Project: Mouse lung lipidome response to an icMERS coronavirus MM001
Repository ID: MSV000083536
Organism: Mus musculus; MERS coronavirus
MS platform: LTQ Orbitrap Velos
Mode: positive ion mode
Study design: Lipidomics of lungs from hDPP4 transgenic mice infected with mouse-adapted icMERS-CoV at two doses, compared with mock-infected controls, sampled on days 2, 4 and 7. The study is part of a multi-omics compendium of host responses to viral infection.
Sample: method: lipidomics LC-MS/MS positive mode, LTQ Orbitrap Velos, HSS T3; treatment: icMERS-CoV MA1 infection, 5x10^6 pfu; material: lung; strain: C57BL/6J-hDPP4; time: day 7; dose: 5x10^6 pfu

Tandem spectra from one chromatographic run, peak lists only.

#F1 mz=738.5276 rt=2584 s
peak,mass/charge,Rel. Int.
1,155.0264,17
2,184.0548,89
3,185.0769,15
4,264.3267,13
5,301.3651,19
6,375.2245,55
7,455.4284,12
8,456.4399,12
9,458.3976,12
10,468.4343,19
11,476.4998,19
12,584.6959,16
13,597.6375,29
14,602.7250,50
15,675.7042,12
16,680.6056,15
17,720.6267,100
18,721.6489,32

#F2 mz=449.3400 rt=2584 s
peak,mass/charge,Rel. Int.
1,123.1196,8
2,151.1533,5
3,291.2696,7
4,307.3425,4
5,308.3790,5
6,309.3052,12
7,313.3516,7
8,389.3892,5
9,391.4121,15
10,405.4627,6
11,431.4624,100

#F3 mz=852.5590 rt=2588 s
peak,mass/charge,Rel. Int.
1,184.0252,8
2,667.6831,44
3,765.6178,23
4,794.7299,6
5,817.7842,4
6,834.7230,100
7,835.8184,5

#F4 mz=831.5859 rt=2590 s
peak,mass/charge,Rel. Int.
1,184.1806,7
2,207.9345,12
3,341.2663,6
4,493.4046,20
5,495.4727,20
6,573.7840,15
7,624.7299,19
8,645.7209,8
9,646.6470,100
10,690.6996,7
11,733.7917,21
12,737.8480,5
13,744.6411,49
14,771.6442,8
15,773.9045,10
16,812.6228,6
17,813.7209,94
18,814.6680,7

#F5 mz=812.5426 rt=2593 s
peak,mass/charge,Rel. Int.
1,184.0992,23
2,185.0773,4
3,456.3812,4
4,575.7342,26
5,625.1284,4
6,625.8188,18
7,626.6724,8
8,627.6589,100
9,671.7649,30
10,794.7852,32
11,795.6869,6

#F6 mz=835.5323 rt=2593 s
peak,mass/charge,Rel. Int.
1,124.9999,4
2,184.0732,100
3,185.0766,11
4,650.5221,15

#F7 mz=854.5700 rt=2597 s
peak,mass/charge,Rel. Int.
1,184.0951,14
2,231.0707,8
3,623.5953,19
4,624.7770,12
5,634.4956,8
6,669.7074,100
7,674.7590,9
8,713.7856,10
9,714.7767,12
10,742.7253,5
11,751.6965,10
12,796.6528,12
13,809.9088,6
14,818.6783,8
15,822.8304,6
16,835.9983,7
17,836.7404,94
18,837.7754,27

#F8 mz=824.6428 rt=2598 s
peak,mass/charge,Rel. Int.
1,184.0733,46
2,227.2004,96
3,255.2318,100

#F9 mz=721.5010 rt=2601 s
peak,mass/charge,Rel. Int.
1,184.0166,100
2,185.1035,11
3,445.3304,10
4,496.4813,10
5,549.6685,18
6,606.7643,22
7,623.7249,17
8,645.5760,12
9,660.1091,9
10,662.7964,10
11,663.5691,69
12,676.5927,7
13,677.6289,7
14,693.6957,8
15,702.8478,21
16,703.6935,97
17,704.5894,70
18,705.5656,20

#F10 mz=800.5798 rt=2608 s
peak,mass/charge,Rel. Int.
1,184.0348,100
2,184.9103,5
3,617.6089,5
4,659.6411,5
5,782.6674,40
6,783.6738,5

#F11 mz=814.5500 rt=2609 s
peak,mass/charge,Rel. Int.
1,184.0731,100
2,185.1298,16
3,432.3201,8
4,576.7830,7
5,577.6445,27
6,597.5876,6
7,626.6675,8
8,628.4982,6
9,629.7171,69
10,673.7789,15
11,702.9763,5
12,716.6656,7
13,743.5913,11
14,776.1293,7
15,778.6111,9
16,782.9015,7
17,796.8510,66
18,797.6926,6

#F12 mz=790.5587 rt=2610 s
peak,mass/charge,Rel. Int.
1,184.0550,15
2,605.6443,100
3,647.6992,5
4,649.6720,73
5,772.7427,29
6,773.7920,14
